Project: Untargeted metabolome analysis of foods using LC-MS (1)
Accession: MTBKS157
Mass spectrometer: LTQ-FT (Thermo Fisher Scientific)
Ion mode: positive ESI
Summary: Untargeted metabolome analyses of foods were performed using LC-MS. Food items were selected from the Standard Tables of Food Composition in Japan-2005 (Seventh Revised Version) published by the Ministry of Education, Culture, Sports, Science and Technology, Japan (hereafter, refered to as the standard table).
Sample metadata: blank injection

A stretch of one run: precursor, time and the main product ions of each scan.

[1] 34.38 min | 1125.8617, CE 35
551.043:100 688.129:50

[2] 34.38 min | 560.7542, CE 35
552.170:100 492.676:70 541.110:59 506.902:51 483.715:39 210.081:35 542.171:28 542.976:27 524.858:26 463.410:25 470.254:23 513.540:22 179.024:10

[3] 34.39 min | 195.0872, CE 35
137.909:100 153.858:16 177.036:15 132.948:8 163.073:5 151.040:2 166.994:2 149.084:2 179.158:2 166.095:1 159.208:1

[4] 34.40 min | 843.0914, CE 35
682.766:100 664.715:28 310.047:7

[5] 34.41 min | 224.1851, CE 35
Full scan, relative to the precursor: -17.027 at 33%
207.066:100 182.915:76 205.970:17 208.076:8 200.902:8

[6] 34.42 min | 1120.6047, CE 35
878.088:100 974.759:34 890.259:12

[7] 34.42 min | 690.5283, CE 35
604.717:100 362.189:87 673.009:26

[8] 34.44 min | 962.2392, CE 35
915.678:100 888.872:63 892.513:62 853.367:35

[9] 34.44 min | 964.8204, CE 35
955.789:100 920.336:61 884.148:9

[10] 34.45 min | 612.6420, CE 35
564.276:100 603.971:62 565.710:54 594.037:28 481.448:23

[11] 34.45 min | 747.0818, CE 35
733.334:100 691.352:99 290.276:59 550.458:44 728.968:41 699.586:24

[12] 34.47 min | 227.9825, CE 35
186.844:100 209.182:8 190.911:7 192.196:6 207.767:5 182.092:5 139.089:4 211.155:4 95.018:4

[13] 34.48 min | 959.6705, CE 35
938.987:100 512.891:46 696.914:44 936.997:44

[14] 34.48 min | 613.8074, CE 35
331.400:100 267.222:62 353.278:25 348.832:16 567.442:12

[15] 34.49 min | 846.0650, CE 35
816.167:100 790.162:54 828.749:33 799.353:31

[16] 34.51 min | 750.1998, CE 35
732.290:100 340.283:44 604.374:30 428.087:7

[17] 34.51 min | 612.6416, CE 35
590.602:100 576.144:96 585.347:75 357.310:44 595.355:42 567.327:22 515.981:21 594.036:8

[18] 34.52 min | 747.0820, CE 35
728.256:100 725.079:24 416.118:18 495.739:17 700.742:17 726.614:12

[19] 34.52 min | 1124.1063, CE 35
879.084:100 721.312:10 791.829:5

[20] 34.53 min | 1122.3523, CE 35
989.903:100 990.568:27 1085.741:23 991.226:19 778.195:14 877.920:13 666.173:12 970.185:10 857.992:8 891.248:8 890.198:8 879.057:7 554.172:6 687.494:6 691.650:4 546.172:3 778.984:3 767.483:2

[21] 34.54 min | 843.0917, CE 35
825.360:100 816.718:60 759.556:28 824.718:26 807.292:26

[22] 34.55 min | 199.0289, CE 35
181.004:100 158.142:86 164.109:80 96.030:57 138.901:31 121.882:26 96.964:18

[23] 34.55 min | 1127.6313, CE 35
1113.996:100 614.715:29 1084.404:26 1064.855:13

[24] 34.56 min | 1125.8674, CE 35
450.784:100 988.092:96

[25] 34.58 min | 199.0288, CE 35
157.916:100 110.907:43 121.028:35 83.004:30 180.959:27 94.976:24 100.098:18 107.076:15 93.014:13 155.080:13 123.026:13 97.004:9 135.965:8 126.057:8 108.956:5 134.922:5 123.956:5 171.080:5 157.064:4 122.120:3 94.022:3 113.971:3 66.997:3 85.901:2

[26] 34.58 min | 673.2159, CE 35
654.861:100 642.456:41 465.325:40 538.166:34 611.997:34 635.330:33 617.056:26 655.829:22 606.035:15 576.992:12 648.596:11

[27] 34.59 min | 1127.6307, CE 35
616.592:100 428.828:65 487.794:40

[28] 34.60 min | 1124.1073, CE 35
635.811:100 991.321:45 938.903:21 379.265:12

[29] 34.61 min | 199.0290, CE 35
157.923:100 181.006:95 97.925:20 163.049:20 114.050:19 95.057:17 123.135:15 127.880:14 108.075:13 111.027:9 85.063:9 137.038:7 80.890:7 121.078:7 154.024:6 135.052:5 139.029:5 84.107:5 114.924:5 93.112:4 181.882:4 85.997:4 152.945:3 109.075:2 156.191:2

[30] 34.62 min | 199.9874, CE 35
158.857:100 182.036:5 83.109:4 178.993:2 108.053:1 188.023:1 84.991:1 110.968:1

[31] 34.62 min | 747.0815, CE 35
713.141:100

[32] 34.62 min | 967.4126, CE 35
921.069:100 957.357:89 846.540:71 498.064:62

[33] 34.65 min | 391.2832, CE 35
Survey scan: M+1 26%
150.061:100 280.209:92 166.998:38 329.075:37 346.222:32 375.346:25 167.948:21 350.224:16 355.772:14 149.055:11 307.984:6

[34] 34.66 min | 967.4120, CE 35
319.649:100 358.886:63 853.490:51

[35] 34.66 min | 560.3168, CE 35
446.062:100 554.663:90 546.711:69 479.373:55 454.018:48 541.949:39 506.379:35 522.287:34 539.169:31 523.612:28 538.331:28 542.790:23 515.659:19 519.117:18 259.181:17 514.231:9

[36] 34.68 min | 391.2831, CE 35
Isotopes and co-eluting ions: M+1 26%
279.949:100 149.054:86 260.876:43 374.959:40 278.808:33 174.836:30 149.845:28 355.687:21 347.392:12 243.942:6

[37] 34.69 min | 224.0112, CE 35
182.927:100 207.166:40 201.030:9 177.860:5 189.135:2 191.017:2 211.891:2 193.134:2 208.026:2 165.047:2

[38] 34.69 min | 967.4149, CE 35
286.058:100 930.727:90 799.645:57

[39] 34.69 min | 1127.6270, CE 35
914.760:100

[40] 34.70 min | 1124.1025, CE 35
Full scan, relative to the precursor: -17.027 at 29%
1106.295:100
